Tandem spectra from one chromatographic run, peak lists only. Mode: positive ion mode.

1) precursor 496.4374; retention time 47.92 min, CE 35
picco 488.396: 3, picco 487.282: 16, picco 484.709: 5, picco 479.213: 100, picco 478.508: 52, picco 475.566: 3, picco 465.815: 3, picco 465.126: 12, picco 456.813: 8, picco 451.044: 5, picco 450.384: 3, picco 419.782: 9, picco 406.422: 6, picco 398.893: 4, picco 380.458: 5, picco 375.017: 10, picco 357.850: 4, picco 335.204: 4, picco 333.212: 3, picco 300.952: 4, picco 297.171: 18, picco 283.191: 81, picco 271.054: 3, picco 255.203: 3, picco 219.182: 4, picco 195.134: 3, picco 184.061: 5, picco 142.812: 4

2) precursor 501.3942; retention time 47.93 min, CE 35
picco 484.338: 22, picco 483.549: 100, picco 482.949: 23, picco 397.442: 3, picco 387.740: 2, picco 360.021: 3, picco 319.185: 7, picco 194.126: 3

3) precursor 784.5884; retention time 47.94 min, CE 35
picco 766.489: 3, picco 755.004: 12, picco 654.378: 6, picco 643.498: 3, picco 601.134: 16, picco 580.414: 20, picco 567.287: 5, picco 559.101: 19, picco 522.706: 7, picco 520.441: 68, picco 504.220: 100, picco 502.284: 67, picco 430.188: 6

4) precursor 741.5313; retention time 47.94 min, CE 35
picco 600.442: 100, picco 599.514: 21

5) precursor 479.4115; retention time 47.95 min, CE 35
picco 470.519: 12, picco 463.318: 8, picco 461.140: 67, picco 460.215: 11, picco 459.254: 83, picco 457.730: 16, picco 457.128: 8, picco 456.327: 21, picco 455.241: 55, picco 443.316: 19, picco 438.129: 11, picco 437.452: 11, picco 434.214: 6, picco 433.364: 11, picco 420.325: 7, picco 419.425: 7, picco 417.349: 5, picco 415.181: 5, picco 412.058: 36, picco 389.691: 100, picco 375.069: 7, picco 339.206: 17, picco 337.968: 8, picco 319.231: 23, picco 279.337: 5, picco 263.118: 6, picco 239.995: 6, picco 181.052: 7

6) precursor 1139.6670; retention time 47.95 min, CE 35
picco 1121.533: 36, picco 1111.511: 3, picco 1082.605: 3, picco 1081.579: 100, picco 1053.516: 2, picco 1010.537: 4

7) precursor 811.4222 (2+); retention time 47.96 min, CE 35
picco 1223.606: 3, picco 1222.534: 6, picco 1221.585: 2, picco 1166.560: 5, picco 1165.555: 14, picco 1164.485: 6, picco 1066.446: 5, picco 1065.448: 3, picco 995.554: 2, picco 994.550: 2, picco 801.969: 3, picco 794.003: 10, picco 793.313: 2, picco 789.152: 5, picco 788.403: 12, picco 738.007: 4, picco 736.922: 100, picco 727.782: 3, picco 722.965: 12, picco 680.338: 44, picco 666.424: 9, picco 308.122: 2

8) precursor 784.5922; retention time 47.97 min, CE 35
picco 763.576: 14, picco 741.383: 15, picco 729.832: 27, picco 709.341: 23, picco 698.795: 6, picco 672.164: 24, picco 643.722: 16, picco 601.387: 51, picco 599.825: 22, picco 583.401: 7, picco 559.404: 90, picco 522.469: 20, picco 521.546: 16, picco 520.581: 30, picco 504.439: 100, picco 502.246: 48, picco 492.280: 7, picco 478.545: 32, picco 474.679: 17, picco 368.387: 9

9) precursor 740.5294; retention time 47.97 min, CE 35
picco 599.423: 100

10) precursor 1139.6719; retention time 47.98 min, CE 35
picco 1121.561: 40, picco 1082.524: 3, picco 1081.569: 100, picco 1053.664: 2, picco 1010.442: 5

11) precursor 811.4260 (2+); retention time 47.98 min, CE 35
picco 1223.540: 3, picco 1222.564: 8, picco 1221.493: 4, picco 1166.605: 6, picco 1165.499: 17, picco 1164.581: 10, picco 1067.520: 3, picco 1066.466: 7, picco 1065.533: 4, picco 995.399: 4, picco 994.468: 2, picco 802.117: 3, picco 793.796: 13, picco 789.065: 7, picco 788.372: 20, picco 737.425: 32, picco 736.765: 100, picco 728.048: 8, picco 723.585: 6, picco 722.787: 13, picco 680.987: 14, picco 680.236: 52, picco 666.895: 4, picco 666.122: 12, picco 555.373: 2, picco 308.203: 3

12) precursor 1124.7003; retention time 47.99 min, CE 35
picco 1106.644: 22, picco 1105.723: 11, picco 1096.689: 3, picco 1067.515: 4, picco 1066.552: 100, picco 1065.530: 37, picco 1038.549: 4, picco 995.560: 7, picco 994.583: 3, picco 864.503: 2

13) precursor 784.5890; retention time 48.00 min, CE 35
picco 766.248: 19, picco 748.043: 7, picco 741.259: 9, picco 643.197: 15, picco 601.394: 12, picco 599.856: 3, picco 553.497: 28, picco 541.373: 8, picco 522.546: 38, picco 521.339: 8, picco 520.274: 14, picco 504.408: 100, picco 502.349: 39, picco 499.136: 9, picco 478.553: 10, picco 443.050: 2, picco 358.166: 8, picco 330.141: 9, picco 319.320: 4

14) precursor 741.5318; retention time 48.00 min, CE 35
picco 600.483: 100, picco 599.573: 41, picco 307.278: 2

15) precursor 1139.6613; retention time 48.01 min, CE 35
picco 1121.582: 39, picco 1111.650: 2, picco 1082.617: 2, picco 1081.541: 100, picco 1053.488: 3, picco 1010.615: 4

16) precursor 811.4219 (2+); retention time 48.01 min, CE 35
picco 1223.545: 3, picco 1222.539: 8, picco 1221.476: 3, picco 1166.498: 6, picco 1165.506: 21, picco 1164.444: 6, picco 1066.489: 6, picco 1065.588: 4, picco 995.519: 3, picco 802.263: 3, picco 794.456: 4, picco 793.728: 12, picco 788.584: 17, picco 737.906: 4, picco 736.912: 100, picco 728.110: 6, picco 723.466: 8, picco 722.799: 9, picco 680.985: 14, picco 680.236: 42, picco 666.275: 13, picco 456.227: 3

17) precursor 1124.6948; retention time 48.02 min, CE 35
picco 1106.601: 24, picco 1105.745: 7, picco 1096.574: 4, picco 1067.578: 4, picco 1066.571: 100, picco 1065.576: 28, picco 1038.589: 3, picco 995.666: 7, picco 994.616: 3, picco 864.433: 2

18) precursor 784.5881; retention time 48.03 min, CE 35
picco 766.357: 19, picco 720.770: 3, picco 648.636: 7, picco 643.654: 7, picco 641.693: 3, picco 629.150: 10, picco 620.359: 18, picco 601.579: 21, picco 599.349: 4, picco 554.130: 8, picco 522.058: 22, picco 520.404: 16, picco 504.428: 100, picco 502.429: 72, picco 319.236: 3

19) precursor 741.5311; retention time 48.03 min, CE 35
picco 600.512: 100, picco 599.563: 21, picco 307.127: 2

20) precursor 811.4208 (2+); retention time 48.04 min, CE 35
picco 1223.406: 3, picco 1222.574: 3, picco 1221.696: 4, picco 1166.501: 6, picco 1165.507: 18, picco 1164.583: 6, picco 1066.492: 7, picco 1065.680: 3, picco 995.437: 4, picco 994.401: 4, picco 802.084: 5, picco 794.413: 3, picco 793.718: 9, picco 789.448: 3, picco 788.514: 21, picco 764.513: 2, picco 737.543: 24, picco 736.844: 100, picco 728.443: 4, picco 727.792: 3, picco 722.988: 13, picco 680.612: 54, picco 679.924: 16, picco 671.711: 2, picco 667.080: 4, picco 666.198: 12, picco 538.333: 2, picco 456.227: 2

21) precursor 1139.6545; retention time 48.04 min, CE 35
picco 1121.540: 37, picco 1111.529: 2, picco 1082.670: 4, picco 1081.510: 100, picco 1053.572: 3, picco 1010.589: 3

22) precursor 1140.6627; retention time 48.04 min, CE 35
picco 1122.560: 43, picco 1121.565: 33, picco 1112.688: 3, picco 1111.658: 2, picco 1082.579: 100, picco 1081.584: 92, picco 1054.525: 3, picco 1053.508: 2, picco 1011.602: 4, picco 1010.452: 4

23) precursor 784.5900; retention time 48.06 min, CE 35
picco 771.091: 6, picco 753.198: 16, picco 724.721: 19, picco 710.653: 11, picco 709.391: 9, picco 703.260: 14, picco 671.944: 35, picco 643.533: 100, picco 601.652: 15, picco 554.803: 37, picco 529.400: 4, picco 522.487: 51, picco 520.511: 48, picco 506.358: 14, picco 505.476: 16, picco 504.416: 77, picco 502.198: 36, picco 460.262: 5

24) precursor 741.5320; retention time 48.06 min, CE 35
picco 600.485: 100, picco 599.657: 20

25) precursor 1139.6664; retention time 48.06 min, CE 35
picco 1121.591: 36, picco 1111.557: 3, picco 1082.620: 4, picco 1081.579: 100, picco 1053.578: 4, picco 1010.563: 4

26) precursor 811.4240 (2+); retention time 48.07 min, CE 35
picco 1222.587: 6, picco 1221.480: 2, picco 1166.619: 4, picco 1165.596: 13, picco 1164.662: 8, picco 1067.517: 2, picco 1066.436: 7, picco 1065.478: 3, picco 995.434: 3, picco 994.427: 2, picco 802.122: 5, picco 793.751: 7, picco 789.484: 3, picco 788.522: 20, picco 737.897: 5, picco 736.946: 100, picco 728.657: 3, picco 727.815: 3, picco 723.688: 2, picco 722.875: 9, picco 680.564: 34, picco 679.918: 12, picco 666.442: 10, picco 665.656: 2

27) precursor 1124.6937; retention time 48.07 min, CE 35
picco 1106.625: 22, picco 1105.774: 9, picco 1096.610: 4, picco 1067.585: 4, picco 1066.638: 100, picco 1065.608: 35, picco 1038.620: 3, picco 995.573: 6, picco 994.531: 3

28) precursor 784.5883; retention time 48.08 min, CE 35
picco 767.075: 88, picco 671.186: 76, picco 643.368: 42, picco 631.966: 13, picco 621.357: 20, picco 601.522: 18, picco 599.472: 57, picco 589.518: 31, picco 520.196: 100, picco 504.530: 87, picco 503.522: 74, picco 502.536: 47, picco 446.391: 48

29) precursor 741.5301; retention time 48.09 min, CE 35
picco 600.492: 100, picco 599.887: 30

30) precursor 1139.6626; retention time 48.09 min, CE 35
picco 1121.600: 38, picco 1111.676: 3, picco 1082.614: 3, picco 1081.585: 100, picco 1053.557: 2, picco 1010.597: 4

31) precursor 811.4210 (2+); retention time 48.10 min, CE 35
picco 1359.634: 2, picco 1223.548: 3, picco 1222.579: 9, picco 1221.476: 2, picco 1182.379: 2, picco 1166.574: 4, picco 1165.551: 21, picco 1164.465: 9, picco 1067.528: 3, picco 1066.501: 6, picco 1065.469: 6, picco 995.451: 5, picco 994.353: 3, picco 802.143: 7, picco 794.009: 8, picco 793.126: 3, picco 788.505: 23, picco 737.500: 32, picco 736.761: 100, picco 728.001: 6, picco 723.611: 5, picco 722.829: 15, picco 680.995: 20, picco 680.244: 56, picco 666.320: 14, picco 456.282: 2

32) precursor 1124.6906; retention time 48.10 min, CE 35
picco 1106.607: 26, picco 1105.629: 18, picco 1096.650: 4, picco 1095.563: 3, picco 1067.566: 2, picco 1066.626: 100, picco 1065.671: 93, picco 1038.613: 4, picco 1037.551: 4, picco 995.598: 7, picco 994.645: 6, picco 864.576: 2, picco 863.437: 3

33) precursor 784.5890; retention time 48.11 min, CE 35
picco 767.292: 15, picco 741.228: 37, picco 674.460: 21, picco 655.551: 14, picco 622.525: 34, picco 621.224: 19, picco 601.460: 15, picco 599.499: 12, picco 575.331: 8, picco 559.025: 87, picco 522.259: 100, picco 520.307: 50, picco 504.323: 97, picco 502.444: 63, picco 480.357: 16, picco 463.246: 21, picco 331.220: 28

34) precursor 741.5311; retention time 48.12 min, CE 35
picco 600.412: 100, picco 599.419: 21

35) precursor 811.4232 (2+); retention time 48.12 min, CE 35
picco 1222.493: 6, picco 1221.535: 3, picco 1166.510: 4, picco 1165.546: 16, picco 1164.517: 7, picco 1066.531: 5, picco 1065.626: 5, picco 995.373: 3, picco 994.375: 5, picco 802.128: 3, picco 794.421: 3, picco 793.618: 12, picco 788.528: 21, picco 737.925: 6, picco 737.058: 100, picco 736.422: 19, picco 728.088: 4, picco 723.582: 4, picco 722.865: 11, picco 681.352: 5, picco 680.361: 52, picco 666.506: 10, picco 665.769: 4, picco 439.272: 2, picco 308.301: 2

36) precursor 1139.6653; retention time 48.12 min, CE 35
picco 1121.569: 39, picco 1111.501: 3, picco 1082.606: 3, picco 1081.557: 100, picco 1053.515: 3, picco 1010.589: 5

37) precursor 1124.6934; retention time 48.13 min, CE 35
picco 1106.646: 26, picco 1105.815: 9, picco 1096.653: 4, picco 1067.592: 3, picco 1066.625: 100, picco 1065.782: 44, picco 1038.602: 4, picco 995.695: 8, picco 994.558: 3, picco 864.616: 2

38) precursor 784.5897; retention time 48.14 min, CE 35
picco 766.540: 4, picco 764.466: 4, picco 601.432: 8, picco 599.477: 3, picco 522.461: 21, picco 520.436: 82, picco 504.475: 100, picco 502.336: 44, picco 445.097: 7, picco 371.976: 7, picco 343.215: 11

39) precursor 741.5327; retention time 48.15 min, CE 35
picco 600.603: 100, picco 599.979: 43

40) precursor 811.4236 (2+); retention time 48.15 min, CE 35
picco 1222.495: 4, picco 1221.559: 2, picco 1166.604: 3, picco 1165.545: 12, picco 1164.622: 7, picco 1066.497: 6, picco 1065.363: 2, picco 995.362: 2, picco 802.115: 4, picco 794.570: 3, picco 793.634: 7, picco 788.531: 16, picco 737.944: 6, picco 736.906: 100, picco 728.144: 3, picco 723.050: 9, picco 722.403: 2, picco 680.335: 55, picco 666.382: 12, picco 439.226: 2

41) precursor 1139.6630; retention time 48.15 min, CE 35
picco 1121.529: 43, picco 1111.533: 3, picco 1082.600: 3, picco 1081.541: 100, picco 1053.608: 3, picco 1010.522: 5

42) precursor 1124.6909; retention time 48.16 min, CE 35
picco 1106.598: 23, picco 1105.669: 12, picco 1096.608: 4, picco 1067.604: 3, picco 1066.580: 100, picco 1065.584: 40, picco 1038.700: 3, picco 995.600: 7, picco 994.527: 4, picco 864.442: 2

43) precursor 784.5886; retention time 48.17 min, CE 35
picco 673.455: 11, picco 670.918: 12, picco 643.610: 11, picco 522.210: 6, picco 520.095: 61, picco 507.303: 6, picco 504.524: 52, picco 502.397: 100, picco 487.404: 6, picco 430.383: 3, picco 429.148: 7, picco 387.769: 16

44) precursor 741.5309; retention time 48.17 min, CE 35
picco 600.388: 100, picco 599.463: 15, picco 577.399: 4

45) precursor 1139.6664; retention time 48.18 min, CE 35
picco 1121.533: 38, picco 1111.529: 3, picco 1082.507: 3, picco 1081.541: 100, picco 1053.608: 2, picco 1010.479: 4

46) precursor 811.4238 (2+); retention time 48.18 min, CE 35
picco 1223.577: 2, picco 1222.567: 10, picco 1166.611: 6, picco 1165.535: 20, picco 1164.579: 8, picco 1067.549: 3, picco 1066.489: 7, picco 1065.414: 5, picco 995.305: 5, picco 802.257: 4, picco 794.555: 2, picco 793.764: 10, picco 788.975: 8, picco 788.337: 16, picco 737.990: 7, picco 736.987: 100, picco 736.343: 12, picco 728.004: 8, picco 722.976: 16, picco 680.956: 17, picco 680.236: 46, picco 671.671: 2, picco 666.900: 5, picco 666.159: 10, picco 308.327: 2

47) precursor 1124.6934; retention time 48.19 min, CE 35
picco 1106.651: 26, picco 1105.732: 7, picco 1096.628: 4, picco 1067.574: 4, picco 1066.600: 100, picco 1065.570: 31, picco 1038.686: 4, picco 995.682: 7, picco 994.663: 3

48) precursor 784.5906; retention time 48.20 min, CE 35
picco 766.581: 9, picco 752.335: 7, picco 625.320: 10, picco 603.237: 3, picco 601.610: 21, picco 599.534: 15, picco 522.470: 100, picco 520.425: 28, picco 512.332: 5, picco 504.392: 85, picco 502.428: 14, picco 499.036: 4, picco 467.090: 11, picco 443.237: 3

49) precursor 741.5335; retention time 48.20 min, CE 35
picco 600.497: 100, picco 599.790: 41, picco 577.285: 4

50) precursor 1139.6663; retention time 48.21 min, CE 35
picco 1121.584: 39, picco 1111.528: 3, picco 1082.560: 4, picco 1081.558: 100, picco 1053.582: 3, picco 1010.475: 5

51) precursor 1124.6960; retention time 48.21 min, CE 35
picco 1106.623: 22, picco 1105.772: 10, picco 1096.628: 3, picco 1067.503: 4, picco 1066.571: 100, picco 1065.580: 36, picco 1038.668: 4, picco 995.560: 7, picco 994.470: 3

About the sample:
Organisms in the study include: Solanum lycopersicum, Solanum peruvianum, Solanum pennellii, Solanum galapagense
Acquired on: LTQ-FT (Thermo Fisher Scientific)
Run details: cultivar: LA1408; tissue: fruit; organism: Solanum galapagense
Dataset: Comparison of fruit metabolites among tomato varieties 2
